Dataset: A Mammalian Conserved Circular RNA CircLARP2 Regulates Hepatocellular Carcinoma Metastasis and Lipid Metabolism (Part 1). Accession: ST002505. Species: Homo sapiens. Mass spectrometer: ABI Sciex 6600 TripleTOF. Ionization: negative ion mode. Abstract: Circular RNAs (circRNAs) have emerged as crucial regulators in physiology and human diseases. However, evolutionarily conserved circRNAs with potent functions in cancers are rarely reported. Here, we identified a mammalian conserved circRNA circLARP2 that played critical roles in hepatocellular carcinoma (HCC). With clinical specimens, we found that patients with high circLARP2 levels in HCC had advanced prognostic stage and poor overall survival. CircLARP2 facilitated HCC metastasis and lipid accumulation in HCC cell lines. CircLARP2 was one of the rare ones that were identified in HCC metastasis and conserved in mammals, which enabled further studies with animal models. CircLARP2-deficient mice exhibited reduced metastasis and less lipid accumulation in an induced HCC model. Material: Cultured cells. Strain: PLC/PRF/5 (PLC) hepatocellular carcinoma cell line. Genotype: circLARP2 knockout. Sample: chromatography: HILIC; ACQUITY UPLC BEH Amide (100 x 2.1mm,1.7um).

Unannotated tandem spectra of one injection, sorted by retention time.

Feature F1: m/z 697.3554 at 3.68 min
115.0404|7,140.9759|7,142.9666|4,146.8638|4,195.9724|7,195.9783|4,
321.0875|4,371.0954|4,409.9784|4,411.3138|7,411.9838|4,419.2397|4,
428.3194|7,429.6640|4,463.9752|4,464.9897|4,490.4941|4,491.4810|7,
511.1146|4,517.9801|7,520.9906|4,545.4801|4,545.5129|4,546.4815|4,
547.4673|4,581.3023|7,646.1768|11,647.1737|7,697.3542|100

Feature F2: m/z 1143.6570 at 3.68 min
142.9733|1,646.1696|2,656.4830|1,697.3616|6,698.3341|1,698.3564|1,
890.9955|1,1070.1542|1,1143.6426|100

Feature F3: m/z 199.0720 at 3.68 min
42.9999|33,74.0241|100

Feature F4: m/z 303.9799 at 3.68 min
70.9450|14,72.9412|14,87.9697|14,89.9697|19,92.9271|5,94.9193|10,
101.0002|5,109.0205|5,135.0338|100,136.0333|78,260.0422|5,268.0816|86

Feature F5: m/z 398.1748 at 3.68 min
79.9533|50,92.9284|100,164.0743|100,181.0507|50,352.0335|50,367.0813|50

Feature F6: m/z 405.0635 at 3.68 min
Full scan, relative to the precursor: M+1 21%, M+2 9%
94.9234|2,119.0504|12,145.0321|29,163.0374|5,164.0437|2,191.9724|4,
197.0301|4,223.0031|5,237.8487|2,241.0122|19,253.1548|4,298.0160|7,
299.0113|2,323.2388|2,326.9885|5,369.9946|2,387.0440|2,405.0598|100

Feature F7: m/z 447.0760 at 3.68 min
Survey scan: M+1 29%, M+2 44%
89.9670|5,93.0355|5,117.0292|5,119.0520|9,140.9726|9,142.9767|9,
144.9746|9,145.0304|31,163.0446|9,193.9790|5,195.9803|9,197.0183|5,
197.9760|9,199.9739|5,223.0094|14,224.0093|5,237.0194|9,241.0187|14,
241.0689|9,250.9708|5,263.0031|5,281.0117|9,298.0208|5,326.9885|5,
343.0722|9,359.0546|14,366.1558|5,371.0873|5,376.1418|5,387.0495|100,
388.0481|5,388.0647|5,405.0344|5,405.0683|24,406.0559|5,411.2112|9

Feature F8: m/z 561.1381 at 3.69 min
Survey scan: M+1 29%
135.0257|2,135.0387|2,145.0254|2,181.0488|7,182.0485|2,197.9760|2,
223.0073|2,267.0152|2,281.0070|2,359.0386|2,387.0468|5,405.0372|2,
405.0541|7,407.0248|2,425.0425|2,447.0826|2,447.2906|2,543.0379|2,
543.0805|11,561.1432|100

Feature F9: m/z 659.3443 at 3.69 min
87.9697|10,96.9576|31,142.9733|10,181.0450|10,387.0412|10,437.4729|20,
438.4786|10,462.9860|10,463.9752|10,464.9745|10,487.4832|10,488.4889|20,
489.4863|10,490.4879|20,491.4810|20,561.0900|10,561.1465|100,562.1489|10,
579.3661|20,579.3932|10

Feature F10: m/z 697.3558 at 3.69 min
115.0419|50,142.9649|50,199.9739|50,241.0035|100,283.2562|50,394.3038|50,
419.2455|100,419.2742|50,428.3369|50,517.9801|50,519.9808|50,546.4847|50,
561.1266|100,561.1365|50,569.8207|50,581.2922|50,581.3057|50,659.3303|100,
659.3555|100,660.3301|50

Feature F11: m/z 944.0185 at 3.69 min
70.9426|10,87.9684|10,94.9221|10,140.9759|10,419.2627|10,581.3125|10,
659.3303|10,697.1724|10,697.3467|100,698.3601|19,812.3214|10,818.9790|10,
836.6743|19,839.2653|10,872.9768|19

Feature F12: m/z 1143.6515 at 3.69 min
142.9700|33,697.3022|33,697.3579|100,697.3801|67,1140.0293|33

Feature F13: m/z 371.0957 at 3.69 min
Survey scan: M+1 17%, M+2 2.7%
101.0046|6,119.0505|20,163.0411|6,207.0478|24,247.0464|2,264.0457|45,
371.0930|100

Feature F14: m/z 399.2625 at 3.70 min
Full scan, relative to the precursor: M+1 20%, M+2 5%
73.0397|2,101.0046|2,119.0475|7,130.0837|2,163.0393|5,206.0462|2,
207.0458|29,247.0398|2,264.0411|53,264.1461|3,298.2418|2,353.0891|2,
371.0957|100,372.0925|2

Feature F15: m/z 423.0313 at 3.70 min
42.0005|20,73.0397|20,163.0357|20,207.0478|40,371.0876|100,387.0581|40,
399.2526|20

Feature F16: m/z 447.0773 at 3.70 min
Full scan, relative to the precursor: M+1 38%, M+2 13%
59.0125|9,70.9415|5,87.9724|5,89.9631|5,108.9164|5,140.9761|5,
142.9684|14,144.9663|5,145.0322|70,181.0471|5,187.0862|5,193.9791|5,
195.9627|5,197.9663|9,223.0012|9,237.0175|5,241.0146|9,241.0778|5,
242.0475|5,247.0685|5,248.9804|5,281.0119|9,301.9808|9,343.0517|5,
356.9599|5,359.0576|14,369.0333|9,371.0876|9,376.1366|5,387.0554|100,
388.0429|5,388.0650|14,447.0710|34

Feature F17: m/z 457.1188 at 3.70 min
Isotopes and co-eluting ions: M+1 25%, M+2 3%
135.0290|6,214.0285|2,321.0777|100,322.0831|3,387.0581|2,457.1154|13

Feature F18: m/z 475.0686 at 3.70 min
119.0475|3,135.0339|3,135.0437|3,145.0322|11,146.0374|3,181.0471|3,
207.0417|6,214.0285|3,251.0823|3,267.0705|3,278.1057|3,293.0113|6,
293.0594|6,303.0561|3,311.0135|3,320.0588|3,321.0777|100,322.0755|3,
387.0471|3,413.0315|6,413.0543|6,414.0573|3,439.0529|9,457.0433|30,
457.1154|6,457.1364|9,458.0532|3

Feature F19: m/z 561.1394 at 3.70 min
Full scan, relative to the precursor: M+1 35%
163.0411|7,181.0357|3,181.0509|13,181.0603|3,293.0691|3,321.0601|3,
457.0493|3,475.0580|7,543.0809|10,561.1470|100

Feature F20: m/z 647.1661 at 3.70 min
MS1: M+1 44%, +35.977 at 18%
181.0471|7,320.0789|4,321.0726|11,321.1003|4,371.0795|4,511.1118|7,
561.0970|4,561.1403|11,562.1027|4,562.1393|4,647.1599|100

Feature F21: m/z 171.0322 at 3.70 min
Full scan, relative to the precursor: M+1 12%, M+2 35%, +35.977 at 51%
78.9563|50,99.9285|100

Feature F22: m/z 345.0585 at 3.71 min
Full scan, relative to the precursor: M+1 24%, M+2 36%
72.9905|5,93.0315|5,106.0409|5,107.0475|10,117.0369|10,119.0475|19,
133.0201|5,134.0349|77,135.0453|100,163.0411|19,181.0433|5,191.0528|5

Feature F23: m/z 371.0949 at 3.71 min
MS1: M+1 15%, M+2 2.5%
101.0074|4,119.0490|11,163.0357|4,207.0458|18,247.0420|2,264.0457|29,
371.0930|100

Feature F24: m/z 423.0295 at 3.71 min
101.0060|2,119.0505|11,145.0272|3,163.0321|3,207.0458|15,247.0398|2,
264.0457|40,371.0957|100,372.0979|4

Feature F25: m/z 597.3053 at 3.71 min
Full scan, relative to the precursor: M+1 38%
142.9701|6,152.9920|19,153.0059|13,195.9726|13,248.9738|6,301.9759|6,
301.9905|6,302.9632|6,302.9852|19,303.9643|13,303.9814|6,304.9646|6,
305.9641|13,305.9863|6,371.0876|6,460.9689|6,464.9931|13,505.2392|6,
517.0056|6,518.2972|6,595.1215|19,595.2655|6,597.3036|100

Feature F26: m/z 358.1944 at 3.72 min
70.9427|25,72.9365|25,72.9461|50,72.9929|50,72.9989|25,74.9397|25,
87.9725|25,89.9685|75,91.9666|25,92.9259|50,93.0356|50,94.9222|25,
99.0037|25,125.9440|50,130.0854|50,138.0535|25,140.9728|75,142.9718|50,
144.9646|25,185.1636|50,195.9786|50,207.0398|25,207.0722|25,207.0823|25,
211.0706|50,223.0768|50,227.0652|50,229.1471|50,235.0725|50,241.0867|50,
242.1897|75,253.0836|75,269.0883|50,297.0760|50,315.0885|50,328.1868|100

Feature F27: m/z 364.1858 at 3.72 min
130.0870|100,197.1212|50,197.1330|25,207.0520|50,227.0673|25,242.1897|25,
267.0638|25,269.0906|50,274.0924|75,284.2271|50,318.0711|25,318.0912|25,
328.2301|75

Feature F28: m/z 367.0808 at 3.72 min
130.0822|33,163.0394|33,181.0453|33,207.0459|100,249.0515|67,249.0582|67,
264.0298|33,279.0581|33,299.0628|33,307.0492|33,307.0689|67,328.2199|33,
367.0845|100

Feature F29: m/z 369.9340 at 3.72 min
72.9917|2,100.0045|10,101.0046|2,119.0521|63,148.8648|2,163.0358|13,
206.0483|70,207.0499|7,218.0539|2,246.0427|5,263.0467|100,264.0344|5,
264.0595|5,352.0815|2

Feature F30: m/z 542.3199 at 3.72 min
100.0101|5,119.0475|11,130.0886|5,135.0275|5,140.9778|21,142.9769|5,
144.8682|5,163.0484|5,186.0883|5,193.9792|5,195.9707|16,197.9704|5,
206.0523|27,207.0297|5,207.0520|5,246.9759|5,248.9784|11,263.0513|27,
264.0458|11,279.0698|5,293.0885|5,299.9869|11,299.9942|5,301.9810|5,
303.9743|5,352.9890|11,354.9983|11,356.9680|5,358.9699|5,370.0951|96,
371.0905|16,371.1068|5,409.9903|5,411.9901|5,498.2898|100,499.2878|11

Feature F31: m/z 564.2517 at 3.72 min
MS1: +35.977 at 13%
92.9218|25,116.0676|25,126.0150|75,127.0503|50,140.9761|25,142.9786|25,
189.0673|100,212.0680|50,227.1033|25,244.1311|75,257.0940|50,260.0788|100,
260.0947|25,263.0399|25,274.1157|25,301.9785|25,319.0869|25,319.1069|100,
319.1346|25,336.1460|50,339.0272|50,352.9838|25,370.1086|75,371.0987|25,
374.1664|25,391.1855|25,391.2078|25,435.2398|25,447.1723|50,447.1842|25,
498.2836|75,498.3087|75,522.2268|50,522.2589|25,546.2523|25

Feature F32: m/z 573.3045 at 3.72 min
126.0166|9,142.9752|9,144.9680|9,189.0770|17,195.9668|9,197.9704|9,
260.0788|26,319.1095|17,357.0052|9,357.9829|17,370.0978|9,371.0905|9,
447.1694|9,543.2777|9,543.3105|9,555.2977|9,564.2471|100,564.2805|17,
564.3105|9,565.2556|17,573.3085|43

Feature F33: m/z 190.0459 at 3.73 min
41.0183|20,46.9945|40,92.0273|40,93.0465|20,119.0383|60,120.0215|40,
144.0424|20,147.0155|20,147.0309|100,148.0054|20,148.0242|40

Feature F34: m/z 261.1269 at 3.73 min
46.9954|50,72.9413|25,74.0230|100,75.0054|25,82.0667|50,123.0873|25,
128.0485|75,131.0327|25,136.0614|25,144.0424|100,144.8632|25,146.0562|25,
146.0664|25,151.0863|25,155.1146|25,155.1251|25,183.0663|25

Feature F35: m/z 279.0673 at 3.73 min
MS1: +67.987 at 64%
41.9978|50,89.9685|50,101.0074|50,144.8716|100,146.8708|100,172.0065|50,
279.0651|100

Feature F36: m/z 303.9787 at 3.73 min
70.9463|9,72.9401|26,87.9738|18,89.9751|26,101.0074|9,108.0165|9,
120.0569|9,135.0291|100,136.0351|49,150.0311|9,150.0432|18,163.0394|9,
266.0887|9,268.0843|44

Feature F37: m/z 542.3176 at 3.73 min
140.9761|14,142.9702|14,176.9434|5,186.0883|5,193.9773|14,195.9766|19,
197.9724|19,246.9847|10,248.9739|32,248.9828|5,250.9667|5,252.9674|5,
299.9771|10,301.9907|14,302.9707|5,303.9792|28,305.9717|10,352.9785|5,
354.9744|5,354.9903|10,356.9760|5,358.9886|5,405.9913|5,408.0068|5,
409.9733|10,409.9818|10,411.9786|10,464.9873|5,498.2898|100,498.3212|19,
499.2784|5,542.3185|19

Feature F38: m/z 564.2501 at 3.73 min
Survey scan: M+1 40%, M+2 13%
58.0301|1,116.0767|4,126.0182|6,127.0487|4,127.0598|2,144.8615|1,
155.0446|2,174.0581|3,186.0480|1,186.0940|1,189.0731|6,190.0675|1,
193.9714|1,213.1026|2,227.1054|2,244.1333|4,257.0827|4,260.0766|16,
274.1296|1,275.1029|1,275.1193|2,294.1407|2,319.1095|15,320.1394|2,
330.1804|3,336.1383|3,347.2076|2,391.1828|2,391.2022|2,447.1634|4,
498.2804|3,498.2993|4,520.2475|2,562.4728|2,562.5129|2,564.2471|100

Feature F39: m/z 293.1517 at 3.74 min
187.1151|100

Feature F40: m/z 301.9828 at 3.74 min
70.9462|21,72.9413|52,78.9601|10,87.9738|42,89.9711|21,89.9778|10,
100.0115|10,115.0857|10,125.9440|21,133.0136|10,140.9727|10,150.0465|100,
150.0569|21,163.0393|21,164.0582|31,173.0899|10,176.0436|10,176.0566|10,
176.0734|21,266.0222|10,266.0840|21,266.0978|21
